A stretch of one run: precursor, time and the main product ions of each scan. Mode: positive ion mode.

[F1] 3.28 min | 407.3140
Product m/z	I
97.1087	1
189.1668	2
221.1756	1
305.2472	2
325.2346	1
347.2377	3
365.3161	3
389.3357	5
407.3128	100

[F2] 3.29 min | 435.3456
Product m/z	I
135.1153	4
137.1332	2
177.1290	1
235.1467	1
291.2314	2
375.3212	3
379.1752	3
399.3273	5
417.1959	1
417.3257	8
417.3764	16
435.3464	100

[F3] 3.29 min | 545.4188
Product m/z	I
119.0838	7
133.0653	3
133.1013	5
247.1670	6
265.1786	2
267.1992	2
273.1808	1
275.1999	2
295.2227	11
321.2415	8
397.1981	8
411.2144	3
419.3911	1
425.2234	3
433.4009	2
443.2341	2
447.4200	3
485.2076	2
486.2618	1
503.2252	2
509.4783	1
513.3081	2
527.3342	1
527.4855	8
545.4122	100

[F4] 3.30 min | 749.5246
Product m/z	I
405.2269	3
437.2535	9
465.2458	27
615.4617	13
629.4797	17
689.2678	3
689.3522	4
689.4995	89
707.5160	5
749.5244	100

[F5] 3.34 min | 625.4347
Product m/z	I
165.0901	3
565.2291	5
565.2510	4
565.2729	2
565.3542	16
565.4004	5
589.4573	2
601.4833	5
607.4727	7
625.4258	100

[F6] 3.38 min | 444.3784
Product m/z	I
59.0624	54
88.1144	4
135.1178	3
185.1168	4
199.1677	10
310.2126	8
311.2939	86
323.2238	14
324.2284	42
324.2783	4
325.3096	100
328.2203	8
335.2998	5
341.2362	4
342.2400	22
345.2757	5
363.2867	6
367.3165	5
377.3033	3
381.3693	5
384.2508	8
395.3144	7
409.3627	7
427.3170	3
427.3413	4
427.3756	13

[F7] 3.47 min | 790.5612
Product m/z	I
177.0906	2
184.0721	18
772.5471	21
790.5588	100

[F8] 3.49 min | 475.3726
Product m/z	I
178.1302	1
209.1132	3
251.0478	18
251.1263	2
256.9669	1
295.1928	4
307.1109	14
363.1730	23
393.2920	2
419.2325	22
433.3300	1
475.3762	100

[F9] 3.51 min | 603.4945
Product m/z	I
123.1180	1
213.1651	1
323.2762	2
543.3717	1
585.4826	3
603.4951	100

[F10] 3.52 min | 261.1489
Product m/z	I
91.0562	12
98.9739	100
99.9793	34
100.9717	3
116.9827	5
140.0013	47
140.9651	11
141.0045	36
158.0064	11
158.9976	15
159.0341	23
160.0347	29
160.0444	8
200.0549	13
201.0632	19
219.0777	4

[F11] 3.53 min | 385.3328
Product m/z	I
59.0616	5
67.0552	3
83.0483	4
95.0889	9
102.0916	5
123.1200	8
174.9710	3
324.3296	17
325.2045	9
327.3076	9
367.3385	34
385.3305	100

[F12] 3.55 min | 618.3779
Product m/z	I
88.0770	1
88.1117	38
119.0854	1
400.1548	2
506.1930	5
531.2716	4
558.3364	2
562.2570	3
600.4313	1
618.3761	100

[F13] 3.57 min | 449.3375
Product m/z	I
59.0626	100
261.2223	6
279.2287	10
291.2262	7
297.2431	5
449.3382	70

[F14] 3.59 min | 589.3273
Product m/z	I
59.0618	24
119.0857	1
529.3488	1
531.2718	3
571.3815	1
571.4782	2
589.3266	100

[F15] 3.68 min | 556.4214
Product m/z	I
88.1114	1
133.0637	4
133.0849	2
167.0294	1
177.0890	32
251.0854	1
251.0979	1
269.1004	1
283.2608	2
371.2057	10
484.2277	2
496.2399	4
500.2432	1
521.4255	1
538.4361	4
556.4271	100

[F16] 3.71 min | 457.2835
Product m/z	I
173.0419	5
246.1009	5
285.1724	2
323.2240	72
337.2386	15
341.2356	33
345.1610	14
355.2457	6
359.2420	4
397.2617	5
397.2890	25
401.2231	33
457.2845	100

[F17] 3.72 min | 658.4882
Product m/z	I
133.0654	3
177.0905	39
229.1166	1
459.2540	4
459.2714	3
598.4230	2
658.4865	100

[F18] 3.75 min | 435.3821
Product m/z	I
89.0658	1
145.0992	1
184.0722	2
261.0398	1
267.2327	2
291.2327	1
291.2749	1
321.2435	2
417.3289	2
417.3756	11
435.3781	100

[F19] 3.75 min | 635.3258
Product m/z	I
159.0779	1
163.1097	5
173.1563	1
203.1387	2
219.1738	6
223.0480	1
241.1944	2
271.2053	2
279.1128	3
297.1256	1
361.0986	4
411.0739	1
417.1569	1
467.1364	8
523.1981	18
579.2617	23
617.2782	1
618.4166	1
633.2899	1
635.3232	100

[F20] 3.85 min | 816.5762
Product m/z	I
184.0721	17
185.0748	1
676.4550	1
716.4811	2
798.5611	12
816.5719	100

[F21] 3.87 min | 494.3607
Product m/z	I
89.0646	1
102.1372	1
252.0478	1
322.3456	24
322.3687	2
340.3571	17
420.3259	2
421.2356	3
453.3413	2
476.2262	2
476.3441	12
476.3694	1
476.3940	9
494.3570	100

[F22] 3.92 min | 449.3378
Product m/z	I
59.0621	100
102.1257	3
417.3303	5
431.3835	5

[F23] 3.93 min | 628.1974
Product m/z	I
73.0475	4
207.0310	4
223.0617	24
241.0708	3
266.9974	15
281.0505	16
285.0095	9
297.0786	10
299.0608	6
341.0173	18
355.0683	86
359.0221	3
371.0992	100
415.2527	4
429.0864	9
445.1169	30
593.1547	12
611.1606	9
611.3090	5
628.1948	47

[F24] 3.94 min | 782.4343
Product m/z	I
146.9788	1
184.0723	13
368.1545	1
546.2545	2
564.2708	1
586.3168	1
599.4935	2
722.3419	1
723.3987	1
723.4932	1
764.5105	1
780.0730	1
782.4282	100

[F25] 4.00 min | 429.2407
Product m/z	I
165.0876	3
165.1009	1
191.1007	1
310.2802	1
317.0802	2
334.3168	1
411.3599	1
429.2397	100

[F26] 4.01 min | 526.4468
Product m/z	I
59.0651	3
88.0773	4
88.1129	100
184.0766	9
327.1982	18
491.4473	12

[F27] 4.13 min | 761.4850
Product m/z	I
179.1055	5
219.1735	100
688.3972	3
744.4570	10
761.4838	99

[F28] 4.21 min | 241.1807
Product m/z	I
98.9749	75
116.9851	4
140.0012	43
158.0094	8
158.9946	3
159.0314	14
178.0874	4
180.9768	100
181.0233	4
181.0348	7
196.9678	12
198.9881	11
200.0568	4
200.0712	4
223.9768	12

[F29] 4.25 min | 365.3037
Product m/z	I
59.0628	1
71.0871	1
88.1129	22
97.1026	2
128.9526	1
147.1123	1
159.1144	3
185.0408	5
203.0512	18
244.9644	2
262.9198	1
307.1514	1
307.2689	1
329.3180	2
347.3141	2
347.3352	1
365.3019	100

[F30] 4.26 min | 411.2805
Product m/z	I
329.2433	4
351.2566	100
361.3159	4
369.2656	42
387.2869	7
393.2636	4
393.3179	20

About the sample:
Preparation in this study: Serum lipid extraction.
Method: LC-QTOF positive mode
Run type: pooled QC
Study: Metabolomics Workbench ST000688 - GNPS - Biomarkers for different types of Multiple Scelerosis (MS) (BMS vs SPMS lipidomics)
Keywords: Metabolomics Workbench, ST000688, MS analysis
